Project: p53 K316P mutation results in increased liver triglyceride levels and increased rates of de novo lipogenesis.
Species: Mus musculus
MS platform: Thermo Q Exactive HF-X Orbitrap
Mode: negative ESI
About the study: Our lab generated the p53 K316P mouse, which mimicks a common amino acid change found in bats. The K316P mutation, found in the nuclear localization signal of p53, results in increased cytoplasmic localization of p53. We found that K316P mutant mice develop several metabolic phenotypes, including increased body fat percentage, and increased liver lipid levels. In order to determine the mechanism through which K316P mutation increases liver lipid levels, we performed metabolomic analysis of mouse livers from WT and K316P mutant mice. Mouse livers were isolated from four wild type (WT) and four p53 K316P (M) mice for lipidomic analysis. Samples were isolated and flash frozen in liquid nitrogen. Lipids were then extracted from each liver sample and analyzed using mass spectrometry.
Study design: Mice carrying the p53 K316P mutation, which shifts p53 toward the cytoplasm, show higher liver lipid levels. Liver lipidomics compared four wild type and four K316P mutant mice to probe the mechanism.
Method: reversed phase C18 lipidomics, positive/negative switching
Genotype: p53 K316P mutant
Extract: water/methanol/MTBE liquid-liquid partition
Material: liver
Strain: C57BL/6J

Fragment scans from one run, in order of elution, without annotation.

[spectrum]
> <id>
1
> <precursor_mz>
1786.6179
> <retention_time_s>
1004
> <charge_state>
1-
mass	int
713.2336	100
541.4648	88
1234.6942	71
1223.7289	70
923.9680	67
334.1951	66
756.8392	64
784.7832	58
146.6922	58

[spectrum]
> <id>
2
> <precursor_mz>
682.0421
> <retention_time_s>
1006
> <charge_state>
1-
mass	int
453.0311	100
61.0040	44
682.0378	44
645.3779	29
213.0143	29

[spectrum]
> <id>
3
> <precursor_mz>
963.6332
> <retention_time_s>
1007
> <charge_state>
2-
mass	int
227.2018	100
210.0163	96
849.0206	38
744.9398	23
1160.0024	23
228.2043	22
144.4450	21
164.5138	20

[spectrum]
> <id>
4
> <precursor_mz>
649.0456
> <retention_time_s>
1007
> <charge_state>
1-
mass	int
649.0438	100
435.0193	33
61.0059	18
98.9679	13
340.1435	13
214.9718	12

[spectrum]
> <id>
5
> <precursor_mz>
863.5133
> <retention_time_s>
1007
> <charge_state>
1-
mass	int
213.0141	100
61.0070	80
302.1929	62
609.4484	39
331.7169	38
156.9668	35

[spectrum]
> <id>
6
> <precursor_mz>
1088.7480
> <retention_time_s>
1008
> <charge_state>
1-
mass	int
197.1289	100
155.0825	57
216.0322	57
216.0578	51
143.1179	39
186.1254	31
893.6225	29
256.2055	27
282.1819	22
317.6819	22
228.1737	20
422.0639	18

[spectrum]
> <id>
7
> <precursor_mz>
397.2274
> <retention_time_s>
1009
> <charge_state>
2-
mass	int
397.2266	100
96.9592	44
217.9633	16
217.9386	16
60.6856	13
289.8857	9
160.0280	9
339.2021	9
133.8844	8
376.9800	8
63.1795	8
105.2443	8
61.6521	8
283.0357	7
65.5153	7

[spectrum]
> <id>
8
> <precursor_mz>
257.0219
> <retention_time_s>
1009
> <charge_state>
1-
mass	int
213.0145	100
257.0211	64
217.2159	31
216.9891	17
236.9962	15
228.9888	12
188.9960	11
92.9947	9
190.9915	8
125.0022	7
162.8885	7
70.0132	6

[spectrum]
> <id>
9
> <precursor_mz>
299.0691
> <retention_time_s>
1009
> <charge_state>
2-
mass	int
257.0218	100
278.9846	48
299.0690	40
61.0058	9
213.0139	9
232.9842	7
253.2526	6
238.9935	6
258.9955	5
193.3809	5
116.9936	4
84.0382	4
205.5044	4
55.7427	4

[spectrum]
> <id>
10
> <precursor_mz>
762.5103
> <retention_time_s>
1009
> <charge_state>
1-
mass	int
61.0037	100
105.8645	48
77.9330	47
364.1919	44

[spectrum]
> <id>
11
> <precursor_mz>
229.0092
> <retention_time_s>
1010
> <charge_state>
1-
mass	int
229.0091	100

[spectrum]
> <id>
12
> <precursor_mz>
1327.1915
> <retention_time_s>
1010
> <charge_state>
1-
mass	int
239.9679	100
781.7785	98
601.9595	96
258.0498	95
589.7785	94
468.6641	80

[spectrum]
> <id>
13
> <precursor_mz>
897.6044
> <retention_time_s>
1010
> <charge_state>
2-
mass	int
227.2014	100
679.4037	24
349.6730	21
262.6487	18
158.9255	17
141.7722	16
173.8719	16
137.8018	16
172.4825	16

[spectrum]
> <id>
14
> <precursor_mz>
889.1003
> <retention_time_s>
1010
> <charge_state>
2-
mass	int
227.2009	100
889.0955	47
652.3854	25
553.1902	22
774.9930	22
207.8594	18
1253.1095	18
637.5260	18
269.7715	16

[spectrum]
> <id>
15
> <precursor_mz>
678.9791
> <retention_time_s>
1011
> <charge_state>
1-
mass	int
166.9918	100
314.9856	19
678.9780	14
368.3546	5
517.2443	5
446.5349	4
68.9819	4
112.8897	4
50.9120	4

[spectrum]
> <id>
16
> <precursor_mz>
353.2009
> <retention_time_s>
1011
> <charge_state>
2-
mass	int
353.1999	100
96.9591	39
61.0096	6
122.9747	5
266.9872	4
332.9905	4
87.4113	3
228.9902	3
126.1337	2
95.8066	2
171.5157	2
120.4746	2
136.0813	2
118.8453	2

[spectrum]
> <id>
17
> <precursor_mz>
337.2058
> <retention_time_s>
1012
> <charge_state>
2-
mass	int
337.2064	100
96.9592	33
316.9813	21
216.6779	16
266.9871	6
296.9954	6
94.8227	4
109.6355	4
181.4950	3
77.1735	3
213.1482	3
60.7453	3
141.5309	3

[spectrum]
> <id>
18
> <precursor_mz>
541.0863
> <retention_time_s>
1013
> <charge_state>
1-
mass	int
497.0967	100
213.0143	92
195.0236	8
257.0048	5
203.0636	3
404.6520	3
489.2892	3

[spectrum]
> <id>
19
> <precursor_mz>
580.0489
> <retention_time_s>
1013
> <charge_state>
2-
mass	int
580.0492	100
215.3050	34
367.0365	11
60.8840	10
302.1964	10
332.0551	6
92.3133	5
214.5379	5
81.7480	5
60.8258	5

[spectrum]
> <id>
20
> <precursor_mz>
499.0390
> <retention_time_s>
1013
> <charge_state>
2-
mass	int
453.0330	100
215.2782	63
215.3045	38
60.8814	29
302.1871	19
87.9105	17
125.0958	16
187.0508	16
411.5333	15
66.2376	13
109.5843	13
403.7640	13
179.0488	13
56.2091	13
107.9114	12
119.3144	12

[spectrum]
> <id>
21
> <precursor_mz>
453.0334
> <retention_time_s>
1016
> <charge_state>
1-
mass	int
453.0349	100
213.0142	50
143.0102	25
61.0158	13
112.9846	13
61.0127	7
79.9912	6
92.9943	6
144.8446	6
58.9328	6

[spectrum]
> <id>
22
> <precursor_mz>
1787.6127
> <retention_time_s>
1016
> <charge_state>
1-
mass	int
541.4637	100
218.8428	75
497.4740	69
542.4642	32
954.2430	27
1068.5773	26

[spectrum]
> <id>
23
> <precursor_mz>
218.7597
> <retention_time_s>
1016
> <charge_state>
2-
mass	int
198.9819	100
178.9915	55
198.9995	53
170.9865	38
132.9899	26
154.9916	24
140.7861	19
71.6899	19
77.9615	18
107.1061	17
55.9663	17
164.3759	17
191.3495	16
104.4522	16
75.5442	15
66.4528	15

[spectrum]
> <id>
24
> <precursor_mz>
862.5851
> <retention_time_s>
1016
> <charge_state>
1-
mass	int
61.0051	100
213.0147	80
61.0085	68
302.2417	57
159.9939	54
516.2615	52
467.2623	51
60.9598	47

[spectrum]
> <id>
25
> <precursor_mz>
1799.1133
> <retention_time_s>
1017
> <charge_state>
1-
mass	int
158.9248	100
302.1801	62
315.4927	46
262.8287	41
575.2386	40
164.3804	39
154.3017	38
258.1826	37
463.0714	36
134.4450	36

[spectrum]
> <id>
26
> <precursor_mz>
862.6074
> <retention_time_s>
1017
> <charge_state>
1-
mass	int
213.0137	100
302.2309	60
568.3766	54
356.7093	53
240.1788	50

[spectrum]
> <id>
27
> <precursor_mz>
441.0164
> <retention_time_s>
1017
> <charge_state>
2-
mass	int
441.0169	100
215.6773	22
215.6508	13
96.9588	12
60.8319	10
388.9115	6
51.5806	6
132.4016	6
414.8412	6
89.3886	5
259.2955	5
60.8288	5
133.8175	5
241.0089	5
111.7142	5
69.2475	5

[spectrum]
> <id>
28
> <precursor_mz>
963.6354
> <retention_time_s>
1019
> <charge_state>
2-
mass	int
210.0175	100
227.2025	81
225.1858	29
1811.9192	23
1784.8547	22
1211.9835	21
356.3766	20
478.9040	20
164.1232	19

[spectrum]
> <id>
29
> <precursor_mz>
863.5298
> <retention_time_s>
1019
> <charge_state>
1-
mass	int
213.0140	100
708.1281	67
61.0098	57
435.0218	53
86.0166	34

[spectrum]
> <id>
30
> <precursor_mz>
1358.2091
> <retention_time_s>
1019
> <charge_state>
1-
mass	int
217.2523	100
559.9607	42
406.4225	41
1355.3207	39
377.7050	35
410.8331	35

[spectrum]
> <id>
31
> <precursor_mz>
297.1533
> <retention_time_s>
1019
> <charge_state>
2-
mass	int
297.1533	100
183.0111	9
256.9842	8
276.9911	7
217.2377	6
228.9874	4
248.9955	2
60.7166	2
184.0196	2
154.6027	2
302.1917	2
88.6454	2
101.2029	2
213.6743	2
75.0457	2
164.3081	2
71.8482	2
99.2437	2

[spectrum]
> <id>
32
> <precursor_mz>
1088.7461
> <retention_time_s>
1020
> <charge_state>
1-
mass	int
197.1294	100
155.0816	66
217.9602	58
143.1184	54
893.6049	49
256.2021	44
217.9359	40
186.1250	37
101.0706	37
508.3518	34
157.1355	27
610.8720	26
299.2102	25
113.0715	22

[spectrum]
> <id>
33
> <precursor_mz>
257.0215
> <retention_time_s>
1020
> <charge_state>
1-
mass	int
213.0143	100
257.0210	50
236.9961	14
216.9888	13
61.0132	12
228.9886	12
92.9943	8
239.1659	7
217.9476	7
137.9347	7
113.1257	7

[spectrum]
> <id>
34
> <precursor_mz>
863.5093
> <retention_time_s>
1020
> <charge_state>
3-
mass	int
435.0233	100
216.8856	83
216.9097	76

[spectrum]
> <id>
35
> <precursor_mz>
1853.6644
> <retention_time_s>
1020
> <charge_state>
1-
mass	int
302.2431	100
713.3661	82
539.4465	57
988.6188	53
229.1619	52
296.0845	48
127.9963	41
143.9339	36
155.5868	36

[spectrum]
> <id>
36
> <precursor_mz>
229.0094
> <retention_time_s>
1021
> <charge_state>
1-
mass	int
229.0093	100

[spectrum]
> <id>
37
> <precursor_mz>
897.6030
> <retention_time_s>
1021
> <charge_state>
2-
mass	int
227.2023	100
971.9717	28
547.6824	25
1098.2643	25
753.4587	24
321.1783	22
350.2758	22
513.8635	21
204.8420	21
212.2387	20
130.8734	20

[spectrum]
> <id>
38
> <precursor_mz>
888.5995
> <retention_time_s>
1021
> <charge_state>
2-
mass	int
227.2021	100
217.2220	79
217.1972	50
781.0174	27
1355.9744	26
1055.3934	25
124.8440	25
240.0435	24
259.9957	23
249.3503	23

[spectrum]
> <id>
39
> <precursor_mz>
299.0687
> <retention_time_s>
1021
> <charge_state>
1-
mass	int
257.0217	100
278.9850	60
299.0687	51
217.1891	9
238.9930	9
253.2543	7
217.2133	7
232.9833	7
213.0153	6
248.9962	5

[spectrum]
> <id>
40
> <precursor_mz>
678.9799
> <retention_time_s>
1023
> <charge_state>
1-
mass	int
166.9919	100
314.9864	16
678.9808	12
58.8986	5
391.2626	4
211.8244	4
52.0801	4
307.1276	4
